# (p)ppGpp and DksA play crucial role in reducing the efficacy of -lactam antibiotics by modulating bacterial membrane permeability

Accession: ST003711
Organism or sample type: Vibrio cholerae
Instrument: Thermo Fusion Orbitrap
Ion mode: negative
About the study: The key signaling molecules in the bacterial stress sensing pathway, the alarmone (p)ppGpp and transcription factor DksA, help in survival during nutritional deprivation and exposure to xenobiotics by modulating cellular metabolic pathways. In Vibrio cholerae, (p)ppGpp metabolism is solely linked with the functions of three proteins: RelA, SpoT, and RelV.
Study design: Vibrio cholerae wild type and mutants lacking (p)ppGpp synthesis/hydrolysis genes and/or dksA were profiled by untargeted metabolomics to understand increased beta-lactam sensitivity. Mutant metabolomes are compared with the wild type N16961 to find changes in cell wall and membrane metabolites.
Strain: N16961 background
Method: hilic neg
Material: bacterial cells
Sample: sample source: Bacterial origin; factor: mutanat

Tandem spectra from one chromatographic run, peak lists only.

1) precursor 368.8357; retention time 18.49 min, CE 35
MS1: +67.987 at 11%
> 60 %: m/z 71.0200 / 82.8879 / 143.8447 / 168.9147 / 220.2567 / 245.7443 / 246.8567 / 302.9925 / 345.4007

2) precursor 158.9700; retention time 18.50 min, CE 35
> 60 %: m/z 59.0135
≤ 5 %: m/z 60.0168 / 61.0177

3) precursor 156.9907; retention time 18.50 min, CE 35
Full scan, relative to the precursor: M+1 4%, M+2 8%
> 60 %: m/z 59.0135

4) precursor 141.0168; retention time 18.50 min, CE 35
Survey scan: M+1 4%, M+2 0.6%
> 60 %: m/z 59.0135

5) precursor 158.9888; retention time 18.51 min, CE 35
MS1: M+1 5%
> 60 %: m/z 59.0135
5–25 %: m/z 61.0176

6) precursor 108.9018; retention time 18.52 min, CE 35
> 60 %: m/z 53.7129 / 55.1790 / 56.0259 / 58.5013 / 63.7028 / 64.1494 / 95.3826 / 101.9003

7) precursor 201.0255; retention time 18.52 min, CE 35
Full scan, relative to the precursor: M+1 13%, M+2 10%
> 60 %: m/z 59.0135
5–25 %: m/z 78.9951 / 83.9474 / 104.0715

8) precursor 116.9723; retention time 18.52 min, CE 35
> 60 %: m/z 59.0134
25–60 %: m/z 73.0292
5–25 %: m/z 52.3062 / 53.3880 / 71.2406 / 84.8626 / 89.7922

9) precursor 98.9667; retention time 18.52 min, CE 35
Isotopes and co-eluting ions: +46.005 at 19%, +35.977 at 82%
> 60 %: m/z 60.9927
25–60 %: m/z 59.0133 / 60.9944
5–25 %: m/z 63.6584 / 63.7053 / 65.1430 / 77.2523

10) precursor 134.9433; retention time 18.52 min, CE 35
> 60 %: m/z 59.0133
25–60 %: m/z 56.0478 / 99.9250 / 131.1093

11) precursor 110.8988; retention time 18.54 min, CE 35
> 60 %: m/z 89.1490 / 89.5468 / 95.4362

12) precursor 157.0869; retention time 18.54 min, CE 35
> 60 %: m/z 59.0135

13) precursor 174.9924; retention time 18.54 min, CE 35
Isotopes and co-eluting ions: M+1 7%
> 60 %: m/z 59.0135
5–25 %: m/z 70.2294 / 74.4932 / 75.3404 / 99.2544 / 106.8702 / 119.6860

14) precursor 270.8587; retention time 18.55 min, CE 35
> 60 %: m/z 55.9733 / 101.8881 / 110.0892 / 238.0607

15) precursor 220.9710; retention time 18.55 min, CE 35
> 60 %: m/z 55.1859 / 59.0134 / 63.1219
25–60 %: m/z 121.0839 / 121.2322 / 131.4790

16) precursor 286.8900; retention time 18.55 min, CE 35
> 60 %: m/z 227.2012
25–60 %: m/z 52.6484 / 54.8963 / 58.4007 / 58.6569 / 65.2892 / 73.1499 / 76.3928 / 79.7465 / 88.8355 / 102.5174 / 107.7322 / 110.8085 / 172.4879

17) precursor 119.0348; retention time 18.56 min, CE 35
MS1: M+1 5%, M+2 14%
> 60 %: m/z 59.0135

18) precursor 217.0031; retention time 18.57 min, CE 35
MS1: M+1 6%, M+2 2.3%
> 60 %: m/z 59.0135
25–60 %: m/z 174.9921
5–25 %: m/z 81.0680 / 135.1128 / 217.0028

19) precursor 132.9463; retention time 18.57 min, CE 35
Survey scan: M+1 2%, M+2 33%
> 60 %: m/z 59.0135
5–25 %: m/z 54.0443 / 54.9821 / 65.8929 / 123.9361

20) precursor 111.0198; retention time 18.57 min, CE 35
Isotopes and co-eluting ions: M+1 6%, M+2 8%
> 60 %: m/z 111.0193
25–60 %: m/z 60.9263 / 75.4163 / 84.2881 / 88.4027

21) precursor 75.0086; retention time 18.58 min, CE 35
> 60 %: m/z 75.0082
25–60 %: m/z 68.6147
5–25 %: m/z 50.6087 / 56.0027

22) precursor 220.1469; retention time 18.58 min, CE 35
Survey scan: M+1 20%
> 60 %: m/z 220.1467
25–60 %: m/z 59.0134 / 166.9834 / 205.1234 / 212.0392
5–25 %: m/z 78.0858 / 218.0933

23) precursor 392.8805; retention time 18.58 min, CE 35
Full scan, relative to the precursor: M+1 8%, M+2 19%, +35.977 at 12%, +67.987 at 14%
> 60 %: m/z 59.0134
25–60 %: m/z 156.9906 / 279.9628
5–25 %: m/z 72.8813 / 94.9454 / 121.9562 / 222.1914 / 225.9529 / 340.2879 / 382.8341

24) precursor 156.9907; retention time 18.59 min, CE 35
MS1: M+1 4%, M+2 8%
> 60 %: m/z 59.0135

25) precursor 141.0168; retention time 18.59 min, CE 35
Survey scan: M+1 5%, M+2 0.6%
> 60 %: m/z 59.0135

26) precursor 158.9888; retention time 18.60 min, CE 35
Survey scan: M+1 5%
> 60 %: m/z 59.0135
5–25 %: m/z 61.0176
≤ 5 %: m/z 60.0167

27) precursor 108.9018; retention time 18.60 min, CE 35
> 60 %: m/z 50.5840 / 78.3894 / 81.4623 / 82.3622 / 83.7112 / 84.8920 / 85.9964 / 101.0131

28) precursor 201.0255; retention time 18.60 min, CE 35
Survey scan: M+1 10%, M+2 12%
> 60 %: m/z 59.0135
5–25 %: m/z 69.9172 / 93.8842 / 123.0768 / 184.9477

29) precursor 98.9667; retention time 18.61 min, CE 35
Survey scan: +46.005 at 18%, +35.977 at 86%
> 60 %: m/z 60.9926
25–60 %: m/z 55.1926 / 59.0134 / 60.9675 / 69.7916 / 76.4885

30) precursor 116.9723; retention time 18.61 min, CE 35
> 60 %: m/z 59.0134
25–60 %: m/z 73.0289 / 74.0802 / 75.0084

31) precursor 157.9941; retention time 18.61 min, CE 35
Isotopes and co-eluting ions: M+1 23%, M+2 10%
> 60 %: m/z 59.0135
25–60 %: m/z 60.0169

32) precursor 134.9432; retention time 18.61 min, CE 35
> 60 %: m/z 59.0134
25–60 %: m/z 52.9896 / 54.9069 / 91.9898

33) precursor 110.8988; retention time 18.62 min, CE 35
> 60 %: m/z 50.2995 / 60.9703 / 71.2693 / 74.7304 / 81.1727 / 84.4208 / 87.3511 / 96.1655 / 103.5898

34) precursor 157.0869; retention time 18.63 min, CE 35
> 60 %: m/z 59.0135

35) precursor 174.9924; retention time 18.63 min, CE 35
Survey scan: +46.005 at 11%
> 60 %: m/z 59.0135
25–60 %: m/z 125.1337
5–25 %: m/z 139.1281 / 165.9791

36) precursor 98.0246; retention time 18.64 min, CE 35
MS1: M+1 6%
> 60 %: m/z 60.5638 / 73.7256 / 74.6033 / 76.4494 / 80.5667 / 87.9352

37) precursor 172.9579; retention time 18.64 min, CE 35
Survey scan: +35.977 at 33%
> 60 %: m/z 154.9470
25–60 %: m/z 58.4039 / 68.2142

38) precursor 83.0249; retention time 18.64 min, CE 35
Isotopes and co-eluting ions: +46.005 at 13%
> 60 %: m/z 67.6467 / 68.0830 / 77.7103 / 83.0248
25–60 %: m/z 60.0483

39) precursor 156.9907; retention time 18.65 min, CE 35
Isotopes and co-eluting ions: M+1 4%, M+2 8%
> 60 %: m/z 59.0135

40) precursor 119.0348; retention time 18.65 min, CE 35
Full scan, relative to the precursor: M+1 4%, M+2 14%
> 60 %: m/z 59.0136

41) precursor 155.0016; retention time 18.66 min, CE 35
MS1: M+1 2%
> 60 %: m/z 59.0135

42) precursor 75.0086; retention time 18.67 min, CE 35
> 60 %: m/z 75.0083
5–25 %: m/z 59.5039 / 69.6103

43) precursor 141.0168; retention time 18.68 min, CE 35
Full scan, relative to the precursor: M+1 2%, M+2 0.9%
> 60 %: m/z 59.0135

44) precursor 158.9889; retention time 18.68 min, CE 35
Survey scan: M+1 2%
> 60 %: m/z 59.0135
5–25 %: m/z 61.0176

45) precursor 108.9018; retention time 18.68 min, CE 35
> 60 %: m/z 51.1627 / 58.1113 / 58.1257 / 60.6788 / 67.0656 / 68.2344 / 69.4109 / 95.3584 / 104.0735
25–60 %: m/z 63.6936 / 72.5008

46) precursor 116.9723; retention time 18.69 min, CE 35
> 60 %: m/z 59.0133
25–60 %: m/z 51.9891 / 67.2979 / 83.7134 / 85.3692

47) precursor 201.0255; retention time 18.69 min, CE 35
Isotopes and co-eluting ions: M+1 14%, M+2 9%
> 60 %: m/z 59.0135
5–25 %: m/z 51.4884 / 57.2715 / 57.4838 / 65.2018 / 65.7360 / 81.6532 / 82.4210 / 88.5412 / 136.8629 / 145.8040 / 195.2074

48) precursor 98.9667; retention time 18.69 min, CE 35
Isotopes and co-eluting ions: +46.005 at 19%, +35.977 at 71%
> 60 %: m/z 60.9927
25–60 %: m/z 80.9744
5–25 %: m/z 64.9693 / 97.0139

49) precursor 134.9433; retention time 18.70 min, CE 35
> 60 %: m/z 59.0134 / 99.9252
25–60 %: m/z 52.0729 / 52.9697 / 69.1005 / 84.0650 / 109.0055 / 125.1509

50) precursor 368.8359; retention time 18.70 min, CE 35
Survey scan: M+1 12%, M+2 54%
> 60 %: m/z 56.0369 / 59.0134 / 81.0171 / 96.8609 / 105.0458 / 128.8410

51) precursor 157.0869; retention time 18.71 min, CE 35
> 60 %: m/z 59.0135

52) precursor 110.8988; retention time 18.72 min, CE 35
> 60 %: m/z 53.9160 / 55.6907 / 55.8057 / 58.2250 / 66.4126 / 71.4165 / 72.8523 / 99.0426 / 100.7943 / 103.2140

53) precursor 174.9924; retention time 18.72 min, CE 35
> 60 %: m/z 59.0135
5–25 %: m/z 51.0736 / 57.2120 / 58.5336 / 67.0323 / 84.4462 / 136.2997 / 162.7052

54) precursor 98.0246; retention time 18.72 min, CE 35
> 60 %: m/z 55.9930 / 65.1092 / 69.4238 / 72.4422

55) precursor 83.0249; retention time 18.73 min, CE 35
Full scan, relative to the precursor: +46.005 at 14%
> 60 %: m/z 51.5786 / 59.6800 / 60.1352 / 60.9359 / 65.5576

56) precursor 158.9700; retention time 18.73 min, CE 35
> 60 %: m/z 59.0135
5–25 %: m/z 61.0176

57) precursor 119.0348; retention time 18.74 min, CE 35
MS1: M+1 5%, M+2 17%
> 60 %: m/z 59.0135

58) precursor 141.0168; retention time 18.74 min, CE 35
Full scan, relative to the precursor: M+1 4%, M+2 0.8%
> 60 %: m/z 59.0135

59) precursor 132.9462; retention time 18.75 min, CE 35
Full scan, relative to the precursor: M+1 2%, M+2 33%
> 60 %: m/z 59.0135
5–25 %: m/z 57.2769 / 69.2357 / 72.1591 / 97.7165 / 117.8509

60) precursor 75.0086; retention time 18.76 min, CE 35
> 60 %: m/z 75.0083
25–60 %: m/z 61.3775
5–25 %: m/z 55.9458 / 59.3362 / 61.0027

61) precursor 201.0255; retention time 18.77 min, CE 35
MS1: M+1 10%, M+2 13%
> 60 %: m/z 59.0135
5–25 %: m/z 93.0873 / 161.8558 / 185.8574

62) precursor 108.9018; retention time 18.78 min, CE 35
> 60 %: m/z 50.2003 / 63.6652 / 65.8873 / 69.5872 / 77.0421 / 93.8556

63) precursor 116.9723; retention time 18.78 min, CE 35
> 60 %: m/z 59.0134
25–60 %: m/z 73.0290 / 78.2400 / 83.3542 / 99.9254
5–25 %: m/z 94.7841 / 96.3905

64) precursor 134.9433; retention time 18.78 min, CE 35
> 60 %: m/z 59.0134
25–60 %: m/z 88.8642

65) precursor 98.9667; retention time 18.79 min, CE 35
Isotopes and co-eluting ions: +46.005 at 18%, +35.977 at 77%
> 60 %: m/z 60.9928
5–25 %: m/z 55.2077 / 56.5722 / 59.0134 / 73.1363 / 76.7282 / 84.8247 / 84.9527

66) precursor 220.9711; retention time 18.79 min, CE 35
> 60 %: m/z 59.0133
25–60 %: m/z 89.0999 / 114.0169 / 150.0704 / 166.9831 / 205.1222

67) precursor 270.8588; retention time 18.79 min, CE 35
> 60 %: m/z 59.0135 / 69.0187 / 155.8929 / 211.8063

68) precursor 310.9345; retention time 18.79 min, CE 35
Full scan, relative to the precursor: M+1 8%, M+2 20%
> 60 %: m/z 59.0134
25–60 %: m/z 83.1925 / 105.3125 / 112.2762 / 114.1889 / 117.9608 / 140.5405 / 141.0358 / 190.2634 / 304.4559
5–25 %: m/z 80.7785

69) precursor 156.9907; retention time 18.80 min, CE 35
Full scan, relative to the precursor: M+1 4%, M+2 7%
> 60 %: m/z 59.0135

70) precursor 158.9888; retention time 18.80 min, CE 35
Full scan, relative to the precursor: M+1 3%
> 60 %: m/z 59.0135
5–25 %: m/z 61.0177

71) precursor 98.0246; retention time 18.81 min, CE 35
> 60 %: m/z 58.3639 / 65.2501 / 65.3402 / 66.2366 / 68.6913 / 77.7295 / 78.6125 / 92.6635

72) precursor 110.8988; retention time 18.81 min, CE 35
> 60 %: m/z 50.8964 / 100.1169 / 102.9417

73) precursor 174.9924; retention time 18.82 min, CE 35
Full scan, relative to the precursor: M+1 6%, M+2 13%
> 60 %: m/z 59.0135
5–25 %: m/z 53.1068 / 67.0520 / 69.8147 / 80.6217 / 89.1765 / 95.0401 / 105.5577 / 114.8252 / 121.4807

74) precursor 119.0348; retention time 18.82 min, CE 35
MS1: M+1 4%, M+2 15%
> 60 %: m/z 59.0135
